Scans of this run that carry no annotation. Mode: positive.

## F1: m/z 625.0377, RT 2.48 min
623.0321 (18%)
622.0291 (100%)
558.0160 (5%)
540.0055 (12%)
477.9899 (4%)
475.9933 (3%)
455.9868 (2%)
393.9702 (2%)

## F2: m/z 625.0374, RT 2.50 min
623.0317 (18%)
622.0289 (100%)
558.0154 (4%)
540.0053 (12%)
477.9897 (5%)
475.9927 (3%)
455.9875 (2%)
415.9718 (2%)
393.9708 (3%)

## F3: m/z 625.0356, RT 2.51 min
623.0316 (17%)
622.0289 (100%)
558.0165 (4%)
540.0053 (12%)
477.9891 (5%)
475.9926 (3%)
393.9706 (2%)

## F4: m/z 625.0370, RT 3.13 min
623.0308 (18%)
622.0286 (100%)
558.0167 (4%)
540.0057 (11%)
477.9882 (4%)
475.9929 (2%)
455.9876 (2%)
393.9706 (2%)

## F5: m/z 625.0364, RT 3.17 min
623.0316 (18%)
622.0289 (100%)
558.0170 (4%)
540.0056 (12%)
477.9889 (5%)
475.9938 (3%)
455.9875 (2%)
393.9701 (3%)

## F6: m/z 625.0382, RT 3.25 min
623.0318 (18%)
622.0289 (100%)
558.0161 (4%)
540.0057 (11%)
477.9893 (4%)
475.9932 (2%)
393.9711 (2%)

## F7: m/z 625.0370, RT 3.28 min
623.0314 (17%)
622.0288 (100%)
558.0165 (4%)
540.0060 (11%)
477.9893 (5%)
475.9944 (3%)
455.9871 (2%)
393.9713 (2%)

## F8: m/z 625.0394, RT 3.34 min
623.0313 (17%)
622.0291 (100%)
558.0157 (4%)
540.0060 (12%)
477.9894 (5%)
475.9930 (3%)
455.9881 (2%)
393.9699 (2%)

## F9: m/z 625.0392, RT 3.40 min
623.0316 (18%)
622.0289 (100%)
558.0156 (4%)
540.0060 (12%)
477.9886 (5%)
475.9938 (3%)
455.9863 (2%)
393.9706 (3%)

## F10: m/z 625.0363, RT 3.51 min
623.0320 (18%)
622.0293 (100%)
558.0164 (4%)
540.0053 (11%)
477.9886 (5%)
475.9932 (2%)
455.9873 (2%)
393.9704 (3%)

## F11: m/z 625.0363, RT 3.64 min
623.0322 (17%)
622.0290 (100%)
558.0166 (4%)
540.0066 (11%)
477.9893 (4%)
475.9920 (2%)
455.9875 (2%)
393.9715 (2%)

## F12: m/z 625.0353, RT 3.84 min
623.0317 (18%)
622.0290 (100%)
558.0155 (4%)
540.0052 (12%)
477.9888 (5%)
475.9951 (3%)
455.9878 (2%)
393.9716 (2%)

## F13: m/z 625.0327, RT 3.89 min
623.0312 (18%)
622.0293 (100%)
558.0152 (4%)
540.0060 (13%)
477.9886 (5%)
475.9935 (3%)
455.9875 (2%)
393.9704 (3%)

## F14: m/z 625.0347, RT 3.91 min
623.0319 (17%)
622.0287 (100%)
558.0168 (4%)
540.0056 (11%)
477.9894 (4%)
475.9920 (3%)
393.9702 (3%)

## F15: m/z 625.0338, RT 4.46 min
623.0322 (19%)
622.0292 (100%)
558.0159 (4%)
540.0061 (12%)
477.9889 (5%)
475.9940 (3%)
455.9866 (2%)
393.9704 (3%)

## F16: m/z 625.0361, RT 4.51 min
623.0316 (18%)
622.0290 (100%)
558.0169 (4%)
540.0059 (12%)
477.9904 (5%)
475.9921 (3%)
455.9875 (2%)
393.9702 (2%)

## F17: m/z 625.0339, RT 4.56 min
623.0317 (18%)
622.0290 (100%)
558.0170 (4%)
540.0059 (12%)
477.9895 (5%)
475.9940 (3%)
455.9871 (2%)
393.9706 (3%)

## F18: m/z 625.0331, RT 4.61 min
623.0320 (17%)
622.0291 (100%)
558.0172 (4%)
540.0062 (11%)
477.9887 (4%)
475.9943 (3%)
393.9709 (2%)

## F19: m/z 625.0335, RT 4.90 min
623.0310 (19%)
622.0285 (100%)
558.0167 (4%)
540.0054 (10%)
477.9898 (4%)
475.9921 (2%)
393.9718 (2%)

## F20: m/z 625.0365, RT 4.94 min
623.0320 (18%)
622.0292 (100%)
558.0163 (4%)
540.0062 (12%)
477.9888 (4%)
475.9937 (3%)
393.9705 (2%)

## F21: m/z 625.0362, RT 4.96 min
623.0317 (18%)
622.0288 (100%)
558.0156 (4%)
540.0058 (12%)
477.9895 (4%)
475.9926 (3%)
455.9878 (2%)
393.9696 (2%)

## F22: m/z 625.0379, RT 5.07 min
623.0322 (18%)
622.0290 (100%)
558.0162 (4%)
540.0059 (11%)
477.9887 (4%)
475.9946 (3%)
455.9888 (2%)
393.9703 (3%)

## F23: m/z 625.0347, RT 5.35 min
623.0328 (18%)
622.0288 (100%)
558.0182 (3%)
540.0065 (11%)
477.9885 (4%)
475.9936 (3%)
393.9713 (2%)

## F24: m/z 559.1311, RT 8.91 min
559.1308 (100%)
357.0659 (4%)

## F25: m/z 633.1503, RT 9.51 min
633.1506 (100%)
357.0689 (4%)
300.0639 (3%)
299.0626 (3%)
285.0072 (2%)
223.0642 (3%)

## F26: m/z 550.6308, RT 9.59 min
550.6291 (100%)
298.3493 (5%)

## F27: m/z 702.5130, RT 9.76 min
601.5166 (10%)
578.5203 (7%)
577.5165 (30%)
576.5020 (30%)
575.5027 (100%)
574.4894 (11%)
573.4855 (28%)
337.2731 (9%)
313.2744 (18%)
263.2359 (14%)
239.2351 (12%)
183.0376 (8%)
121.1021 (6%)

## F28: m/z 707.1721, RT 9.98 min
707.1683 (100%)
705.6204 (4%)
705.5316 (3%)
704.6143 (7%)
578.5327 (4%)
577.5117 (5%)

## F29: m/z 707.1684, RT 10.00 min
707.1690 (100%)
705.6273 (2%)
705.4747 (1%)
704.6190 (5%)
578.5122 (1%)
577.5261 (1%)
356.0692 (2%)
302.0583 (1%)
299.0615 (2%)

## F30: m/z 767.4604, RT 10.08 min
767.4595 (100%)
765.5283 (14%)
765.4269 (5%)
764.5209 (7%)
721.4741 (6%)
623.5019 (9%)
601.5273 (5%)
490.2420 (6%)
489.2324 (6%)
487.2356 (8%)
467.2566 (9%)
465.2346 (7%)
325.2131 (12%)
323.1950 (10%)
195.0022 (9%)
170.9779 (11%)
164.0089 (7%)

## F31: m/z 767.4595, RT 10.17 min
767.4604 (100%)
765.5252 (4%)
765.4462 (3%)
489.2362 (8%)
488.2283 (4%)
487.2196 (7%)
468.2499 (3%)
467.2564 (6%)
465.2382 (5%)
326.2126 (3%)
325.2115 (10%)
323.1952 (4%)
195.0028 (9%)
170.9788 (6%)
164.0048 (4%)

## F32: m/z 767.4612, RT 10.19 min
767.4597 (100%)
765.5269 (4%)
490.2383 (3%)
489.2381 (11%)
488.2233 (3%)
487.2170 (9%)
468.2582 (3%)
467.2533 (6%)
466.2397 (3%)
465.2349 (9%)
326.2124 (2%)
325.2113 (12%)
324.2007 (2%)
323.1929 (7%)
195.0008 (7%)
184.0714 (2%)
170.9781 (8%)
164.0073 (3%)

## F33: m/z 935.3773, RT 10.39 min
932.2180 (5%)
804.5609 (7%)
770.4745 (6%)
769.4550 (11%)
768.4616 (38%)
767.4585 (100%)
745.4741 (9%)

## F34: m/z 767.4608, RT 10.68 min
767.4597 (100%)
765.5410 (3%)
765.4717 (2%)
764.5203 (2%)
489.2352 (9%)
488.2202 (2%)
487.2190 (9%)
467.2431 (5%)
466.2407 (2%)
465.2378 (7%)
433.2045 (2%)
326.2098 (2%)
325.2108 (9%)
324.1982 (5%)
323.1915 (9%)
216.9206 (2%)
195.0038 (6%)
170.9799 (8%)

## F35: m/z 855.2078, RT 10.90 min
855.2056 (100%)
356.0710 (4%)
283.0173 (7%)

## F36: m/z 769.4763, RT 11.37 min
769.4764 (100%)
767.4575 (39%)
490.2364 (8%)
489.2307 (17%)
487.2269 (9%)
467.2583 (9%)
465.2303 (8%)
326.2152 (5%)
325.2110 (14%)
317.8838 (8%)
226.9499 (17%)
216.9244 (6%)

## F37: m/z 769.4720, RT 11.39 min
769.4767 (100%)
767.4598 (37%)
490.2343 (6%)
489.2378 (18%)
487.2225 (4%)
467.2502 (17%)
325.2144 (22%)
226.9516 (12%)
195.0054 (9%)
170.9804 (10%)
90.9779 (4%)

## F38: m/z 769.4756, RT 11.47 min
769.4742 (100%)
767.4607 (14%)
706.6375 (2%)
490.2425 (6%)
489.2369 (15%)
487.2186 (4%)
468.2442 (2%)
467.2532 (16%)
326.2108 (4%)
325.2104 (16%)
323.1960 (2%)
317.8802 (2%)
226.9503 (10%)
195.0037 (3%)
170.9801 (5%)
158.9632 (3%)

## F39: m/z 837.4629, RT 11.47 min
771.4865 (14%)
770.4778 (50%)
769.4755 (100%)
768.4609 (14%)
767.4575 (26%)
489.2547 (5%)
325.2092 (7%)
317.8709 (6%)
226.9507 (15%)
216.9236 (10%)
158.9635 (8%)

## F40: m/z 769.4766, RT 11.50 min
769.4757 (100%)
767.4618 (17%)
490.2413 (3%)
489.2365 (14%)
468.2533 (3%)
467.2505 (7%)
465.2364 (2%)
433.2051 (2%)
326.2138 (7%)
325.2127 (16%)
317.8707 (2%)
295.8955 (2%)
226.9509 (3%)
216.9238 (3%)
195.0008 (5%)
170.9785 (5%)
158.9684 (2%)

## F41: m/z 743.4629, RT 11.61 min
743.4603 (41%)
741.4912 (5%)
741.4371 (6%)
622.4881 (25%)
621.4852 (86%)
619.4663 (5%)
600.5054 (9%)
599.5021 (36%)
467.2543 (17%)
463.2268 (4%)
325.2161 (4%)
299.1968 (4%)
263.2365 (7%)
226.9509 (5%)
216.9239 (4%)
167.0096 (5%)
148.9972 (100%)
95.0857 (5%)

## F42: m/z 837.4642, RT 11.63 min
773.5000 (3%)
771.4821 (14%)
770.4771 (54%)
769.4766 (100%)
767.4597 (6%)
489.2347 (9%)
468.2629 (3%)
467.2486 (3%)
325.2045 (4%)
226.9509 (6%)
158.9642 (3%)

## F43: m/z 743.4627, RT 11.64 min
743.4613 (44%)
741.5009 (3%)
741.4417 (6%)
639.5085 (6%)
622.4895 (28%)
621.4875 (79%)
619.4691 (8%)
600.5013 (10%)
599.5064 (40%)
467.2545 (23%)
465.2349 (4%)
461.2050 (4%)
263.2316 (5%)
170.9771 (4%)
167.0072 (5%)
148.9967 (100%)
123.1156 (6%)
109.0983 (3%)

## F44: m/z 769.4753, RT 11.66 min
769.4774 (100%)
767.4683 (4%)
490.2393 (5%)
489.2368 (14%)
468.2553 (2%)
467.2532 (14%)
465.2397 (1%)
433.2087 (2%)
326.2124 (3%)
325.2101 (16%)
317.8788 (1%)
226.9509 (2%)
170.9789 (5%)

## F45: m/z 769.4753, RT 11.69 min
769.4770 (100%)
767.4648 (4%)
767.4117 (1%)
490.2388 (5%)
489.2335 (13%)
468.2537 (4%)
467.2537 (12%)
433.2088 (1%)
326.2147 (3%)
325.2112 (15%)
211.0114 (1%)
170.9797 (6%)
158.9643 (1%)

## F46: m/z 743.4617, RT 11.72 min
743.4621 (35%)
686.4385 (3%)
639.5006 (5%)
622.4873 (26%)
621.4858 (95%)
619.4659 (3%)
600.5010 (12%)
599.5029 (49%)
485.2562 (5%)
467.2495 (19%)
465.2357 (4%)
301.2124 (4%)
263.2351 (5%)
170.9795 (5%)
167.0082 (4%)
163.1490 (3%)
148.9966 (100%)
109.0997 (4%)

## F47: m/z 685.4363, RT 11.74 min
685.4355 (100%)
317.8797 (1%)

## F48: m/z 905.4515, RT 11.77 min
905.4444 (4%)
771.4791 (12%)
770.4813 (49%)
769.4774 (100%)
489.2403 (4%)
325.2105 (4%)
226.9495 (6%)

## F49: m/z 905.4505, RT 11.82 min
838.4695 (4%)
837.4582 (5%)
771.4803 (13%)
770.4800 (45%)
769.4744 (100%)
489.2323 (8%)
325.2134 (4%)
226.9514 (6%)

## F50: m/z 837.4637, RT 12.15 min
772.4844 (4%)
771.4836 (12%)
770.4797 (46%)
769.4768 (100%)
769.3798 (3%)
767.4609 (4%)
489.2367 (8%)
467.2516 (5%)
325.2119 (8%)
226.9491 (5%)
170.9786 (3%)
158.9677 (3%)

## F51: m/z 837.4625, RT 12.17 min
772.4894 (5%)
771.4819 (20%)
770.4792 (60%)
769.4746 (100%)
767.4588 (4%)
489.2399 (7%)
467.2516 (4%)
325.2087 (6%)

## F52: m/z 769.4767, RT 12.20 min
769.4762 (100%)
767.4612 (2%)
491.2395 (1%)
490.2408 (4%)
489.2360 (13%)
468.2552 (3%)
467.2535 (12%)
433.2088 (2%)
326.2133 (3%)
325.2115 (14%)
317.8778 (2%)
226.9492 (2%)
211.0119 (1%)
194.9991 (1%)
170.9789 (5%)
158.9647 (1%)

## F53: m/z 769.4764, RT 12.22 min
769.4771 (100%)
767.4667 (1%)
490.2397 (4%)
489.2348 (16%)
468.2558 (3%)
467.2517 (11%)
461.1980 (1%)
433.2003 (1%)
326.2150 (4%)
325.2105 (13%)
226.9518 (3%)
211.0108 (1%)
170.9785 (5%)

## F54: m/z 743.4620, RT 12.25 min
743.4611 (100%)
741.4613 (5%)
724.8138 (4%)
622.4881 (14%)
621.4851 (75%)
600.5184 (9%)
599.5011 (28%)
487.2148 (14%)
485.2726 (4%)
467.2538 (20%)
465.2349 (16%)
323.1930 (4%)
301.2155 (10%)
263.2373 (6%)
226.9513 (5%)
170.9777 (5%)
148.9973 (81%)
81.0692 (4%)

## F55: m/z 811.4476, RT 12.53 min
747.4899 (6%)
746.4752 (13%)
745.4736 (54%)
744.4648 (55%)
743.4615 (100%)
467.2507 (5%)
465.2432 (8%)
301.2104 (6%)

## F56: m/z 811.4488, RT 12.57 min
746.4786 (12%)
745.4775 (58%)
744.4662 (51%)
743.4614 (100%)
465.2421 (5%)
443.2482 (5%)
317.8724 (5%)
226.9513 (8%)

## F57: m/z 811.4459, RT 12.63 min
809.5487 (4%)
746.4797 (19%)
745.4773 (45%)
744.4612 (47%)
743.4621 (100%)
487.2222 (5%)
465.2400 (6%)
323.1990 (5%)
301.2149 (7%)
226.9495 (5%)

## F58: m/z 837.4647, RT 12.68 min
772.4897 (7%)
771.4821 (14%)
770.4766 (55%)
769.4763 (100%)
767.4628 (4%)
489.2364 (8%)
467.2544 (6%)
325.2116 (3%)
226.9503 (5%)

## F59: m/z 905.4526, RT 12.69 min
836.6465 (5%)
835.6465 (9%)
773.4919 (6%)
772.4935 (6%)
771.4802 (15%)
770.4814 (50%)
769.4737 (100%)
743.4604 (10%)
489.2313 (5%)
226.9520 (8%)

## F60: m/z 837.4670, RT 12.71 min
772.4864 (6%)
771.4865 (15%)
770.4784 (41%)
769.4760 (100%)
489.2391 (10%)
467.2482 (5%)
325.2112 (9%)
226.9526 (7%)
170.9795 (3%)
158.9676 (3%)

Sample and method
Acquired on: maXis
This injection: method: C18 reverse phase, positive ESI, maXis Impact; run type: blank
Dataset: Sytem wide MS class 2018 Food group 2 tomato
Accession: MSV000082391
